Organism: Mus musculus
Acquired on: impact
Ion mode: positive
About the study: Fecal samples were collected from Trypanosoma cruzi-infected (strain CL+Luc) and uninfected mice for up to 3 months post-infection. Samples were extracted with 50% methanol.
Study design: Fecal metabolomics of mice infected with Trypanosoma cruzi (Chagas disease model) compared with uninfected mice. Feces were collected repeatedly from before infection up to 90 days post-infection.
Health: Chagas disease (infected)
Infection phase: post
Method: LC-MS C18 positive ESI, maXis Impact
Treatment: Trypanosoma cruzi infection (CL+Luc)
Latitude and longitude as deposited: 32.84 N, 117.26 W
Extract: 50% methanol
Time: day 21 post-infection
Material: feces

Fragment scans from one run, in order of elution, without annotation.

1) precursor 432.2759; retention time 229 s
86.102 [47] 129.107 [13] 130.092 [16] 136.080 [100] 137.083 [12] 147.118 [23] 187.112 [32] 215.107 [27] 249.164 [17] 251.106 [15] 260.202 [17] 279.101 [50] 328.191 [13] 378.170 [22]

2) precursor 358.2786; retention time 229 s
86.102 [100] 87.105 [8] 105.076 [14] 109.106 [15] 120.086 [14] 132.105 [8] 137.066 [20] 147.118 [7] 151.117 [9] 179.115 [8] 199.185 [21] 204.069 [13] 227.180 [6] 245.186 [10]

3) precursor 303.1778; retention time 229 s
120.085 [9] 121.091 [5] 124.081 [26] 134.101 [5] 138.096 [11] 180.106 [100] 181.109 [14] 257.134 [9]

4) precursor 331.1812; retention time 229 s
137.102 [7] 211.152 [5] 231.144 [4] 241.199 [8] 251.183 [9] 259.155 [100] 259.210 [4] 260.159 [9] 269.194 [16] 287.205 [9]

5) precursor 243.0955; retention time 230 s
103.059 [7] 118.070 [5] 130.070 [13] 145.081 [21] 157.070 [5] 170.076 [29] 172.091 [100] 173.095 [11] 190.103 [4] 198.070 [88] 199.074 [6] 200.085 [13] 216.081 [72] 217.082 [5]

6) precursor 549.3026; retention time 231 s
86.102 [7] 100.081 [12] 116.075 [28] 120.086 [27] 146.086 [100] 147.089 [8] 213.165 [5] 239.179 [8] 259.168 [82] 260.171 [11] 263.142 [44] 264.145 [8] 287.164 [35] 288.166 [7]

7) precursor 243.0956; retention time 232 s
118.070 [6] 119.090 [4] 130.070 [16] 145.080 [21] 157.067 [5] 170.075 [34] 172.091 [100] 173.095 [7] 190.098 [4] 198.070 [74] 199.073 [9] 200.085 [13] 216.080 [75] 243.092 [62]

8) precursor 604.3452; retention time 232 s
70.072 [12] 120.087 [17] 132.106 [9] 187.149 [35] 209.096 [11] 215.143 [36] 219.153 [34] 229.158 [100] 230.162 [15] 247.147 [23] 279.137 [99] 280.140 [12] 285.128 [8] 392.221 [10]

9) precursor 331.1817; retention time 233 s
86.102 [12] 93.075 [9] 110.076 [13] 121.106 [11] 147.124 [10] 161.137 [11] 169.105 [10] 225.096 [10] 241.199 [9] 251.178 [12] 259.155 [100] 260.154 [11] 269.194 [14] 285.186 [10]

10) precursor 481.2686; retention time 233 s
85.034 [41] 120.086 [14] 126.027 [64] 144.106 [15] 148.081 [17] 149.137 [24] 167.148 [16] 180.107 [28] 231.162 [32] 269.178 [20] 302.147 [20] 355.262 [17] 356.245 [100] 357.249 [26]

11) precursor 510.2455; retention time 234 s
157.993 [22] 180.105 [12] 188.039 [21] 215.129 [23] 260.060 [44] 273.170 [51] 274.173 [11] 286.075 [9] 318.101 [23] 331.212 [38] 357.227 [100] 358.230 [22] 376.143 [32] 434.184 [20]

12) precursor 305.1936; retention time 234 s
119.090 [5] 120.086 [17] 121.095 [8] 124.080 [18] 133.107 [5] 136.081 [6] 138.097 [17] 144.143 [10] 157.105 [5] 180.107 [100] 181.112 [6] 201.115 [4]
